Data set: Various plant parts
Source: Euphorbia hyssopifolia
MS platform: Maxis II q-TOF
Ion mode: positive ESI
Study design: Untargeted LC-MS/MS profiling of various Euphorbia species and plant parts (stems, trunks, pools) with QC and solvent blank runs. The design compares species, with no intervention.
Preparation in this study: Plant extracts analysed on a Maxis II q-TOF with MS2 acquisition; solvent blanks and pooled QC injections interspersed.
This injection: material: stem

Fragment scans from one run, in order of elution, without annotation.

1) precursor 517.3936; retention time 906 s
  133.065: 188
  147.118: 41
  161.060: 45
  161.097: 231
  189.092: 999
  190.096: 198
  191.103: 35
  193.122: 32
  231.101: 58
  273.260: 100

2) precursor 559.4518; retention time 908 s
  145.065: 500
  145.102: 98
  173.096: 999
  177.056: 103
  177.123: 107
  189.165: 137
  191.108: 129
  191.179: 269
  483.385: 117
  501.331: 92

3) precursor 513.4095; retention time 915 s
  145.102: 168
  147.081: 111
  163.147: 96
  191.102: 123
  223.100: 121
  273.255: 134
  422.315: 924
  423.320: 308
  454.345: 999
  455.345: 470

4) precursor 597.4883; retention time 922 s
  192.138: 111
  262.107: 234
  264.123: 999
  265.126: 167
  280.117: 116
  282.134: 420
  283.137: 64
  336.181: 95
  338.195: 261
  394.258: 76

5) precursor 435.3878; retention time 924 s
  83.086: 119
  107.049: 581
  108.052: 40
  149.133: 47
  177.128: 999
  178.131: 151

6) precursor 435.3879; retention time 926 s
  83.086: 89
  107.050: 429
  108.053: 37
  149.096: 33
  149.132: 39
  177.128: 999
  178.131: 165

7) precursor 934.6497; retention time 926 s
  259.169: 159
  471.238: 197
  527.300: 466
  637.301: 340
  693.364: 598
  694.365: 233
  749.426: 849
  750.429: 406
  805.489: 270
  934.641: 999

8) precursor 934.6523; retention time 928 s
  471.239: 146
  527.302: 289
  637.302: 227
  693.365: 387
  694.368: 171
  731.416: 112
  749.429: 745
  750.431: 276
  805.490: 183
  934.645: 999

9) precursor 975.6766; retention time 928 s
  163.106: 6
  165.089: 9
  205.121: 11
  219.173: 11
  271.248: 7
  438.508: 21
  439.510: 9
  693.365: 6
  775.400: 6
  975.666: 999

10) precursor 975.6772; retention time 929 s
  93.071: 7
  145.102: 7
  205.120: 8
  381.150: 10
  438.503: 18
  459.173: 6
  719.384: 6
  975.666: 999

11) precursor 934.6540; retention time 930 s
  471.238: 148
  527.301: 317
  528.304: 104
  637.302: 233
  693.364: 393
  694.367: 169
  749.427: 619
  750.429: 277
  805.489: 181
  934.642: 999

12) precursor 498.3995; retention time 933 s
  109.102: 72
  149.133: 497
  150.136: 58
  177.127: 270
  195.138: 999
  196.141: 131
  259.241: 80
  269.226: 154
  287.237: 222
  288.241: 56

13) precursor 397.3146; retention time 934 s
  95.086: 80
  107.049: 200
  109.101: 126
  133.102: 97
  147.117: 185
  161.132: 82
  177.127: 456
  203.180: 999
  204.183: 166
  397.309: 305

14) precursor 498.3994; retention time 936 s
  109.101: 63
  149.133: 417
  150.136: 55
  177.128: 205
  195.139: 999
  196.142: 142
  207.102: 60
  259.241: 64
  269.226: 133
  287.237: 203

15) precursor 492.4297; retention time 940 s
  119.087: 60
  165.091: 85
  203.108: 47
  223.118: 51
  315.227: 46
  441.373: 95
  457.385: 81
  475.400: 999
  476.402: 410
  477.402: 145

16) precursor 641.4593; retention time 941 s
  107.051: 81
  177.054: 178
  181.050: 195
  191.179: 77
  209.079: 92
  253.071: 999
  254.072: 82
  271.080: 284
  383.203: 110
  409.385: 106

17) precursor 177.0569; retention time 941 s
  107.051: 215
  117.033: 207
  118.086: 73
  135.079: 70
  145.028: 999
  146.038: 247
  149.060: 175
  149.130: 93
  160.094: 72
  177.054: 763

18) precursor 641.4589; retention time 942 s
  107.048: 110
  109.104: 150
  133.063: 108
  175.113: 105
  177.053: 283
  191.181: 122
  253.070: 999
  271.082: 290
  313.276: 135
  409.382: 197

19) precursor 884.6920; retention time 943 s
  296.258: 42
  704.617: 210
  705.624: 92
  722.629: 999
  723.632: 482
  724.633: 107
  884.684: 72

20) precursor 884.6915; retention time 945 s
  704.621: 292
  705.623: 103
  722.633: 999
  723.636: 686
  724.637: 141
  884.681: 100

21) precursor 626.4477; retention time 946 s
  88.077: 52
  133.063: 99
  135.117: 54
  175.110: 172
  177.055: 999
  177.127: 64
  178.060: 162
  257.067: 106
  323.160: 56
  351.152: 55

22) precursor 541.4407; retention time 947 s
  109.102: 999
  121.100: 545
  149.132: 628
  173.096: 793
  177.130: 976
  189.092: 608
  191.103: 503
  195.134: 452
  287.232: 408
  423.356: 558

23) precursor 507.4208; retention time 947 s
  149.097: 106
  311.233: 487
  312.239: 116
  410.387: 179
  428.396: 279
  429.401: 92
  449.363: 92
  489.416: 339
  490.418: 180
  505.365: 999

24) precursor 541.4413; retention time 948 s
  93.070: 631
  121.101: 531
  149.095: 449
  163.112: 426
  173.095: 577
  177.128: 707
  189.088: 999
  191.103: 544
  273.253: 506
  425.363: 436

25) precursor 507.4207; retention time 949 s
  149.096: 201
  217.121: 61
  311.234: 414
  312.237: 158
  410.385: 137
  428.398: 119
  449.361: 158
  489.415: 335
  490.416: 115
  505.363: 999

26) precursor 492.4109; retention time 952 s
  133.066: 64
  133.102: 163
  147.117: 155
  175.112: 999
  176.116: 134
  193.123: 160
  194.124: 37
  475.393: 265
  476.398: 111

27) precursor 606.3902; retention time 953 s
  173.092: 12
  177.057: 38
  178.059: 20
  606.383: 999

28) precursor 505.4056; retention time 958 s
  191.181: 284
  192.184: 183
  301.219: 159
  311.234: 292
  426.379: 617
  427.383: 169
  487.377: 189
  489.416: 999
  490.414: 175
  503.354: 168

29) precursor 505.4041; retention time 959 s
  189.090: 144
  217.126: 129
  301.213: 357
  311.233: 615
  312.239: 138
  329.247: 198
  426.378: 193
  487.382: 284
  489.415: 999
  490.418: 340

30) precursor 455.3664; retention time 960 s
  109.101: 98
  137.096: 172
  147.119: 113
  161.134: 138
  177.123: 178
  195.138: 132
  203.179: 999
  204.182: 136
  397.317: 159
  453.520: 593

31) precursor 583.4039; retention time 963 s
  107.049: 181
  145.028: 87
  149.096: 293
  173.096: 48
  177.055: 999
  178.058: 102

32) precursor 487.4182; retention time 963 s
  83.086: 81
  107.049: 335
  165.092: 211
  177.128: 777
  178.131: 95
  205.124: 56
  217.123: 114
  423.326: 999
  424.328: 321
  425.332: 68

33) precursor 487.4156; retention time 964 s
  83.086: 56
  107.049: 288
  165.091: 204
  177.127: 672
  178.131: 87
  205.122: 66
  217.122: 105
  423.326: 999
  424.328: 379
  425.333: 62

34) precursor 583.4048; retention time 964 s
  107.049: 161
  145.029: 92
  149.097: 249
  173.097: 54
  174.099: 42
  177.055: 999
  178.058: 114

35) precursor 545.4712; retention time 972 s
  107.050: 476
  119.050: 479
  131.053: 461
  133.064: 484
  145.104: 540
  161.098: 574
  177.125: 703
  189.090: 999
  423.379: 471
  483.388: 649

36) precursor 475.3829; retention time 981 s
  81.071: 41
  105.071: 53
  107.049: 100
  109.065: 67
  133.065: 299
  134.069: 39
  147.117: 245
  175.112: 999
  176.115: 133
  177.127: 118

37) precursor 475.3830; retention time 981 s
  105.070: 52
  107.049: 76
  109.064: 61
  119.086: 37
  133.065: 283
  147.117: 234
  175.112: 999
  176.115: 144
  177.126: 52
  475.379: 41

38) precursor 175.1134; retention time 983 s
  105.069: 217
  118.075: 139
  119.096: 95
  121.064: 97
  128.108: 86
  133.067: 495
  133.098: 93
  147.116: 302
  157.058: 89
  175.113: 999

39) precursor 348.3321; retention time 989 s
  77.007: 137
  109.107: 204
  123.121: 177
  230.141: 263
  239.235: 918
  240.245: 147
  290.166: 148
  313.273: 999
  314.277: 237
  331.291: 281

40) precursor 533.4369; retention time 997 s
  133.086: 103
  147.116: 150
  149.133: 236
  151.112: 999
  173.129: 121
  175.114: 229
  191.101: 163
  195.139: 162
  473.365: 114
  517.386: 277

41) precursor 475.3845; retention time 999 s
  83.086: 68
  107.049: 323
  133.065: 155
  145.100: 72
  173.096: 93
  175.111: 441
  177.127: 999
  178.131: 134
  191.107: 119
  473.358: 143

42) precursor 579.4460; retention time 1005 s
  79.055: 145
  107.049: 82
  131.049: 213
  144.057: 60
  145.064: 332
  145.100: 94
  147.080: 114
  158.072: 90
  173.096: 999
  174.099: 124

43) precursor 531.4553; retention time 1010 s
  105.073: 212
  133.101: 546
  145.101: 339
  147.119: 459
  149.130: 240
  151.111: 358
  175.111: 999
  177.125: 423
  189.093: 203
  193.118: 236

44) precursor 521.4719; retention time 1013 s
  105.068: 397
  145.103: 282
  147.077: 267
  149.095: 258
  151.113: 338
  165.093: 364
  165.128: 252
  175.113: 999
  176.120: 420
  177.133: 255

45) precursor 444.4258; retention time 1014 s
  149.132: 245
  163.148: 312
  191.179: 558
  203.179: 345
  217.195: 194
  219.211: 381
  409.383: 999
  410.385: 338
  427.393: 810
  428.396: 267

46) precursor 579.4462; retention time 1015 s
  79.055: 149
  107.050: 71
  131.050: 152
  144.056: 50
  145.064: 305
  145.101: 143
  147.081: 74
  158.073: 84
  173.095: 999
  174.100: 117

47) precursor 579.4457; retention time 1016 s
  79.055: 133
  107.049: 92
  131.049: 199
  144.056: 74
  145.064: 248
  145.101: 164
  146.069: 59
  147.081: 127
  173.096: 999
  174.099: 111

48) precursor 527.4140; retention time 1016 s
  81.070: 51
  105.070: 58
  107.049: 135
  109.065: 47
  119.085: 48
  133.065: 452
  133.101: 36
  147.117: 229
  175.111: 999
  176.115: 155

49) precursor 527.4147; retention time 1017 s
  81.070: 55
  91.055: 31
  105.069: 59
  107.049: 139
  133.064: 524
  134.068: 59
  147.116: 223
  175.112: 999
  176.115: 148
  177.124: 44

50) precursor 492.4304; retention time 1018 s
  123.081: 60
  171.014: 40
  175.111: 68
  177.126: 40
  449.372: 57
  457.385: 54
  475.397: 999
  476.399: 322
  477.398: 147
  490.426: 89

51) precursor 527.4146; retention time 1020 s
  81.071: 72
  105.070: 50
  107.049: 194
  133.065: 625
  134.068: 55
  147.117: 192
  175.112: 999
  176.115: 137
  319.300: 43
  467.446: 58

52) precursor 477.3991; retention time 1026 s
  79.054: 116
  83.050: 80
  93.070: 217
  107.049: 64
  107.086: 136
  121.101: 362
  122.105: 43
  131.085: 58
  149.096: 999
  150.099: 135

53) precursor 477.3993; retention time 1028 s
  79.055: 93
  83.050: 78
  93.070: 216
  107.049: 56
  107.085: 125
  121.101: 345
  131.086: 66
  149.096: 999
  150.099: 130
  477.393: 294

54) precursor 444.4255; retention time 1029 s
  109.101: 188
  149.132: 192
  163.148: 227
  191.180: 669
  203.179: 191
  205.195: 221
  219.211: 972
  409.382: 999
  410.385: 351
  427.393: 557

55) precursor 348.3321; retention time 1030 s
  85.103: 126
  95.097: 108
  109.100: 159
  123.116: 125
  239.237: 403
  240.243: 123
  257.251: 166
  290.161: 135
  313.272: 999
  331.289: 150

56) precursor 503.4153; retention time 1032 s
  95.051: 34
  133.101: 38
  151.112: 999
  152.116: 122
  169.122: 49
  175.111: 39
  489.414: 110

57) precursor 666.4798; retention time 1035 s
  133.065: 74
  145.028: 65
  173.095: 57
  175.111: 151
  177.055: 999
  178.058: 103

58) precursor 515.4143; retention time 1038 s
  81.070: 34
  105.070: 58
  107.049: 99
  119.086: 34
  133.064: 350
  134.068: 42
  147.117: 187
  175.112: 999
  176.114: 140
  177.126: 52

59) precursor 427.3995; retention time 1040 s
  109.101: 161
  135.117: 109
  149.132: 178
  163.148: 140
  191.180: 593
  205.195: 283
  217.195: 106
  219.211: 125
  409.382: 250
  427.394: 999

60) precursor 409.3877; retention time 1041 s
  95.086: 164
  109.101: 264
  121.101: 149
  149.132: 329
  163.148: 309
  191.179: 658
  203.179: 263
  205.195: 340
  217.194: 281
  409.382: 999

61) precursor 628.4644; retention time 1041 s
  107.049: 115
  145.028: 70
  177.055: 999
  177.128: 257
  178.058: 109
  178.130: 44

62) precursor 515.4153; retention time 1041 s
  81.070: 82
  105.070: 51
  107.049: 182
  133.065: 639
  133.100: 35
  134.068: 68
  147.117: 214
  175.112: 999
  176.115: 138
  177.126: 68

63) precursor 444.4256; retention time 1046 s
  109.101: 189
  149.132: 197
  163.148: 230
  191.180: 738
  205.195: 332
  219.211: 830
  409.382: 999
  410.385: 354
  427.392: 645
  428.396: 243

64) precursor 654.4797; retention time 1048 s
  133.064: 41
  145.028: 75
  175.112: 98
  177.055: 999
  178.058: 118
  225.075: 110
  243.086: 43
  264.122: 182
  282.133: 113
  355.210: 36

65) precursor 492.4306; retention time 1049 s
  151.111: 54
  171.014: 51
  175.111: 51
  177.126: 43
  223.118: 54
  457.389: 84
  474.416: 36
  475.398: 999
  476.400: 454
  477.398: 135

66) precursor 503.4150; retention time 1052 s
  105.070: 56
  107.049: 128
  109.064: 54
  133.065: 245
  147.116: 202
  149.096: 77
  175.111: 999
  176.114: 121
  177.126: 117
  489.415: 43

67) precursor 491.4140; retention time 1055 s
  81.035: 40
  151.111: 999
  152.114: 119
  169.123: 44
  177.053: 37
  195.064: 52
  475.395: 237
  475.441: 53
  476.400: 88
  491.408: 157

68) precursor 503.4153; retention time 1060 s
  81.071: 63
  105.070: 54
  107.049: 160
  133.065: 607
  134.068: 70
  147.117: 216
  175.112: 999
  176.115: 132
  177.127: 60
  503.408: 62

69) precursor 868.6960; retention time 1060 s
  280.263: 48
  688.622: 118
  689.623: 45
  706.633: 999
  707.635: 507
  708.643: 242
  709.648: 45
  868.686: 71

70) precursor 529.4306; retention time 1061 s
  83.086: 57
  107.049: 295
  149.133: 33
  175.112: 33
  177.127: 999
  178.130: 153

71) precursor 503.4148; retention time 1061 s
  81.072: 55
  105.070: 51
  107.049: 117
  133.065: 396
  134.068: 40
  147.117: 222
  175.112: 999
  176.114: 140
  177.127: 54
  489.412: 49

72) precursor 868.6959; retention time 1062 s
  280.262: 35
  688.622: 103
  689.626: 40
  706.634: 999
  707.637: 400
  708.641: 112

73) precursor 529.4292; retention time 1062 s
  83.086: 51
  107.049: 299
  177.127: 999
  178.131: 156

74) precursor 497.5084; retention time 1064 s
  109.099: 124
  147.121: 104
  161.131: 125
  173.096: 114
  175.148: 121
  421.443: 999
  422.444: 130
  463.444: 253
  467.425: 139
  495.417: 331

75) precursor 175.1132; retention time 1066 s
  88.929: 112
  107.089: 180
  119.088: 233
  120.088: 199
  133.065: 522
  133.096: 225
  146.074: 116
  146.961: 111
  158.071: 162
  175.111: 999

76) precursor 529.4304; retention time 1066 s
  83.086: 85
  107.049: 475
  108.053: 48
  133.065: 225
  147.117: 150
  175.112: 596
  176.115: 75
  177.128: 999
  178.131: 139
  319.300: 61

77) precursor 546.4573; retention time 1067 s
  83.086: 71
  107.050: 328
  133.065: 38
  149.131: 34
  175.112: 136
  177.128: 999
  178.131: 136
  529.422: 64

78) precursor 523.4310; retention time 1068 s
  133.062: 238
  133.102: 257
  134.104: 116
  147.116: 119
  175.112: 999
  176.116: 643
  177.128: 127
  193.120: 433
  194.125: 328
  504.416: 128

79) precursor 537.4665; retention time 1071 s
  81.070: 211
  95.084: 143
  107.052: 187
  151.113: 999
  165.093: 226
  175.112: 526
  281.294: 234
  299.306: 521
  479.410: 248
  535.519: 142

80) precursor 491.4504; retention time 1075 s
  93.070: 129
  107.049: 170
  121.101: 234
  149.096: 476
  167.106: 137
  177.127: 760
  195.137: 156
  473.434: 138
  475.399: 999
  476.400: 361

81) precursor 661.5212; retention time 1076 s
  145.065: 208
  171.013: 452
  173.095: 631
  175.113: 216
  177.056: 318
  177.125: 200
  391.302: 291
  643.587: 999
  644.585: 761
  645.590: 279

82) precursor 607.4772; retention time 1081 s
  79.055: 162
  107.049: 158
  131.049: 184
  144.057: 70
  145.064: 338
  145.101: 173
  173.096: 999
  174.099: 134
  177.127: 148
  321.220: 108

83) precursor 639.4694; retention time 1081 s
  107.049: 97
  133.065: 68
  145.028: 71
  175.112: 98
  177.055: 999
  177.127: 227
  178.058: 119

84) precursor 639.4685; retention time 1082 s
  107.049: 107
  133.065: 53
  145.028: 77
  175.112: 67
  177.055: 999
  177.127: 265
  178.058: 110

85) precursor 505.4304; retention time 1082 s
  81.034: 33
  95.049: 37
  151.112: 999
  152.115: 123
  169.122: 34
  489.414: 112
  490.414: 35
  505.423: 121

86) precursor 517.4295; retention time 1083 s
  83.086: 32
  107.049: 190
  177.127: 999
  178.130: 161

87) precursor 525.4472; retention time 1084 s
  81.034: 43
  95.050: 57
  151.111: 999
  152.115: 516
  153.114: 54
  177.125: 69
  195.138: 46
  506.424: 317
  507.433: 129
  523.561: 209

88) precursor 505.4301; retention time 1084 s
  95.048: 36
  151.112: 999
  152.115: 132
  169.122: 35
  177.125: 31
  489.411: 86
  490.415: 34
  505.423: 149

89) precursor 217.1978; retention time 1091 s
  95.089: 33
  109.101: 73
  121.102: 58
  123.117: 53
  135.116: 94
  147.118: 103
  161.132: 302
  175.149: 25
  189.160: 31
  217.194: 999

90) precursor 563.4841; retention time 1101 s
  135.113: 115
  149.097: 106
  281.293: 168
  282.284: 165
  299.307: 135
  310.313: 185
  327.336: 226
  529.429: 99
  547.438: 999
  548.436: 257

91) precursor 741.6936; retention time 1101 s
  88.076: 278
  109.101: 278
  137.132: 216
  149.132: 292
  191.180: 283
  259.237: 235
  409.380: 999
  410.383: 985
  411.383: 290
  425.379: 211

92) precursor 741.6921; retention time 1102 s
  95.086: 132
  149.133: 312
  189.163: 177
  191.179: 259
  203.179: 150
  217.194: 164
  409.380: 668
  410.385: 999
  411.388: 272
  425.374: 257

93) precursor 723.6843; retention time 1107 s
  109.101: 94
  135.117: 89
  137.134: 97
  191.179: 280
  203.179: 157
  205.196: 141
  217.195: 105
  409.383: 999
  410.388: 272
  449.476: 98

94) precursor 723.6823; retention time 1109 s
  95.085: 133
  109.101: 125
  149.132: 122
  191.180: 339
  203.179: 137
  205.196: 279
  217.194: 149
  409.382: 999
  410.385: 231
  449.467: 110

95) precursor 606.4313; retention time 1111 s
  107.049: 577
  145.104: 159
  147.083: 624
  163.110: 429
  173.094: 234
  177.126: 379
  178.130: 257
  219.175: 999
  395.329: 541
  563.225: 671

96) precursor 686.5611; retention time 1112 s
  221.044: 126
  239.055: 411
  241.071: 999
  242.074: 149
  257.065: 149
  297.133: 566
  313.127: 253
  315.143: 698
  425.253: 228
  427.267: 319

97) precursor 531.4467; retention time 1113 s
  83.086: 75
  107.049: 470
  108.053: 32
  133.065: 62
  147.116: 41
  149.096: 42
  175.111: 125
  177.127: 999
  178.131: 195
  193.120: 40

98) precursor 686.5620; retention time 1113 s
  169.050: 120
  223.060: 121
  239.055: 131
  241.071: 999
  242.074: 110
  297.133: 555
  313.125: 117
  315.143: 579
  316.148: 102
  427.268: 331

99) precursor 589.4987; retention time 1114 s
  107.049: 373
  133.066: 354
  175.114: 378
  203.179: 289
  205.122: 257
  258.232: 235
  395.335: 999
  396.320: 194
  397.342: 214
  552.496: 196

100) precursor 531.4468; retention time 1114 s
  83.086: 103
  107.050: 453
  108.053: 41
  133.064: 59
  147.117: 69
  149.134: 42
  175.111: 236
  177.127: 999
  178.129: 130
